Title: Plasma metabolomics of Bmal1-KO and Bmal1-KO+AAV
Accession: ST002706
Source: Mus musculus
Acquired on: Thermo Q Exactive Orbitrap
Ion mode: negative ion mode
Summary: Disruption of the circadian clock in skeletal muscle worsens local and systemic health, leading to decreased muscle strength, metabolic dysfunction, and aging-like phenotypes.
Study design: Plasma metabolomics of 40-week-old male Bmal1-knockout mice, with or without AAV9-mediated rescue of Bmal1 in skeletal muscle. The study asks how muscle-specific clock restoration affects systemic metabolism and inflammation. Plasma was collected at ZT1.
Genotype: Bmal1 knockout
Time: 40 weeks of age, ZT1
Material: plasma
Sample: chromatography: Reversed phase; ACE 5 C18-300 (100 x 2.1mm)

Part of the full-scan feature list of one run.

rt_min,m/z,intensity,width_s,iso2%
0.75,840.339,3.6e5,2,-
0.75,854.371,3.3e5,2,-
0.75,472.627,3.2e5,3,-
0.75,482.656,3.1e5,2,-
0.75,606.515,3.0e5,2,-
0.75,554.638,2.9e5,2,-
0.75,588.544,2.9e5,2,-
0.75,612.504,2.8e5,2,-
0.75,674.499,1.9e5,1,-
0.75,438.720,1.9e5,2,-
0.75,378.764,1.8e5,2,-
0.75,722.477,1.8e5,1,-
0.75,658.526,1.8e5,2,-
0.75,318.809,1.6e5,2,-
0.75,314.772,1.3e5,1,-
0.75,364.698,1.1e5,2,-
0.75,624.485,9.0e4,1,-
0.75,161.994,3.9e5,2,-
0.75,356.710,3.7e5,3,-
0.75,494.592,2.8e5,2,-
0.75,550.554,2.3e5,3,-
0.75,163.991,2.0e5,1,-
0.75,176.889,1.9e5,3,-
0.75,482.613,9.8e4,2,-
0.75,71.013,6.2e5,1,-
0.75,492.595,3.3e5,3,-
0.75,145.098,2.5e5,1,-
0.75,798.415,1.7e5,3,-
0.75,131.035,5.0e5,1,-
0.75,842.340,4.9e5,2,-
0.75,131.046,4.3e5,2,-
0.75,668.468,2.1e5,2,-
0.75,672.488,2.1e5,2,-
0.75,860.314,2.1e5,2,-
0.75,728.423,2.0e5,2,-
0.75,714.446,1.9e5,2,-
0.75,884.327,1.7e5,2,-
0.75,862.315,1.6e5,2,-
0.75,554.547,1.5e5,2,-
0.75,114.894,1.0e5,3,-
0.76,536.577,7.3e5,3,-
0.76,478.618,7.3e5,3,-
0.76,812.392,7.1e5,3,-
0.76,824.369,7.1e5,2,-
0.76,596.531,6.9e5,3,-
0.76,808.397,5.8e5,3,-
0.76,844.341,5.7e5,2,-
0.76,830.364,5.5e5,3,-
0.76,814.389,5.5e5,3,-
0.76,694.477,4.9e5,3,-
0.76,692.480,4.9e5,3,-
0.76,708.453,4.7e5,2,-
0.76,650.495,4.7e5,2,103
0.76,136.877,4.5e5,5,-
0.76,696.475,4.2e5,2,-
0.76,572.570,4.2e5,3,-
0.76,538.574,4.2e5,3,-
0.76,712.449,4.1e5,2,-
0.76,638.515,3.9e5,3,-
0.76,822.371,3.7e5,1,-
0.76,840.348,3.7e5,2,-
0.76,846.340,3.5e5,2,-
0.76,632.526,3.4e5,1,-
0.76,598.528,3.2e5,3,-
0.76,832.359,3.2e5,1,-
0.76,806.398,3.2e5,3,-
0.76,654.489,3.1e5,2,-
0.76,792.424,3.0e5,3,-
0.76,214.019,3.0e5,3,-
0.76,556.595,2.9e5,3,-
0.76,673.485,2.7e5,2,-
0.76,816.386,2.7e5,2,-
0.76,643.508,2.5e5,1,-
0.76,642.510,2.4e5,1,-
0.76,768.410,2.4e5,1,-
0.76,644.506,2.3e5,1,-
0.76,726.426,2.2e5,2,-
0.76,607.540,2.1e5,1,-
0.76,681.473,2.1e5,2,-
0.76,754.434,2.0e5,2,-
0.76,752.435,2.0e5,2,-
0.76,548.556,1.9e5,2,-
0.76,663.502,1.9e5,2,-
0.76,838.345,1.9e5,1,-
0.76,848.339,1.8e5,2,-
0.76,140.872,1.8e5,2,-
0.76,466.639,1.7e5,3,-
0.76,584.551,1.7e5,1,-
0.76,627.533,1.7e5,3,-
0.76,615.528,1.6e5,2,-
0.76,605.544,1.6e5,1,-
0.76,667.599,1.6e5,1,-
0.76,628.532,1.4e5,1,-
0.76,722.431,1.1e5,1,-
0.76,464.641,7.3e5,1,-
0.76,532.582,7.1e5,3,-
0.76,440.679,7.0e5,3,-
0.76,564.584,6.9e5,3,-
0.76,448.667,5.8e5,2,-
0.76,710.451,5.0e5,2,-
0.76,164.836,4.8e5,1,-
0.76,420.660,4.2e5,3,-
0.76,582.556,3.9e5,3,-
0.76,498.637,3.7e5,3,-
0.76,648.499,2.9e5,2,-
0.76,724.429,2.9e5,1,-
0.76,524.597,2.7e5,1,-
0.76,552.551,2.6e5,2,-
0.76,690.486,2.5e5,1,-
0.76,640.515,2.2e5,2,-
0.76,671.488,2.1e5,1,-
0.76,589.672,2.0e5,1,-
0.76,623.618,2.0e5,1,-
0.76,750.439,1.9e5,3,-
0.76,609.641,1.8e5,1,-
0.76,818.380,1.8e5,1,-
0.76,770.408,1.7e5,2,-
0.76,508.623,1.7e5,1,-
0.76,645.506,1.6e5,2,-
0.76,915.408,1.4e5,1,-
0.76,506.625,5.3e5,2,-
0.76,514.612,4.4e5,3,-
0.76,231.027,4.0e5,3,-
0.76,429.774,3.7e5,2,-
0.76,414.669,3.6e5,3,-
0.76,591.670,2.8e5,1,-
0.76,605.647,2.6e5,1,-
0.76,547.688,2.4e5,1,-
0.76,530.586,2.3e5,2,-
0.76,471.758,2.1e5,2,-
0.76,82.954,1.5e5,2,-
0.76,436.634,1.5e5,2,-
0.76,597.557,1.5e5,1,-
0.76,233.023,1.3e5,1,-
0.77,473.756,5.4e5,1,-
0.77,475.753,5.4e5,1,-
0.77,173.104,4.4e5,2,-
0.77,209.081,3.9e5,2,-
0.77,491.726,3.8e5,2,-
0.77,489.729,3.8e5,2,-
0.77,332.750,3.7e5,4,-
0.77,607.643,3.4e5,1,-
0.77,406.683,3.2e5,3,-
0.77,390.709,3.2e5,2,-
0.77,531.714,3.1e5,1,-
0.77,549.685,3.1e5,1,-
0.77,272.991,3.0e5,1,-
0.77,492.814,2.9e5,1,-
0.77,533.711,2.7e5,1,-
0.77,487.732,2.6e5,1,-
0.77,269.979,2.2e5,1,-
0.77,493.723,2.1e5,1,-
0.77,477.749,2.1e5,1,-
0.77,681.574,2.0e5,1,-
0.77,628.697,2.0e5,2,-
0.77,899.431,1.8e5,1,-
0.77,407.975,1.7e5,1,-
0.77,535.709,1.6e5,1,-
0.77,649.629,1.5e5,1,-
0.77,593.665,1.2e5,1,-
0.77,565.658,9.0e4,1,-
0.77,417.794,6.2e5,1,-
0.77,431.771,6.0e5,1,-
0.77,371.815,5.7e5,2,-
0.77,138.875,5.6e5,5,-
0.77,301.877,5.3e5,2,-
0.77,452.825,4.9e5,3,-
0.77,434.855,4.9e5,3,-
0.77,375.809,4.7e5,2,-
0.77,413.800,4.3e5,1,-
0.77,433.768,3.9e5,1,-
0.77,510.784,3.9e5,3,-
0.77,79.956,3.6e5,1,-
0.77,496.807,3.4e5,3,-
0.77,317.851,3.2e5,1,-
0.77,450.829,3.1e5,3,-
0.77,243.917,3.1e5,1,-
0.77,551.682,2.4e5,1,-
0.77,386.921,2.3e5,1,-
0.77,389.787,2.0e5,1,-
0.77,361.832,2.0e5,2,-
0.77,508.786,1.8e5,2,-
0.77,435.765,1.8e5,1,-
0.77,419.791,1.8e5,1,-
0.77,526.758,1.8e5,2,-
0.77,665.601,1.7e5,1,-
0.77,468.800,1.6e5,2,-
0.77,219.044,1.3e5,3,-
0.77,663.605,8.6e4,1,-
0.77,196.834,8.4e4,1,-
0.77,388.918,8.3e4,2,-
0.77,387.789,8.2e4,1,-
0.77,638.716,8.2e4,1,-
0.77,175.024,7.0e5,3,-
0.77,436.851,6.9e5,3,-
0.77,304.071,6.0e5,2,-
0.77,87.008,5.5e5,3,-
0.77,334.912,5.3e5,2,-
0.77,315.853,5.2e5,2,-
0.77,322.931,4.9e5,2,-
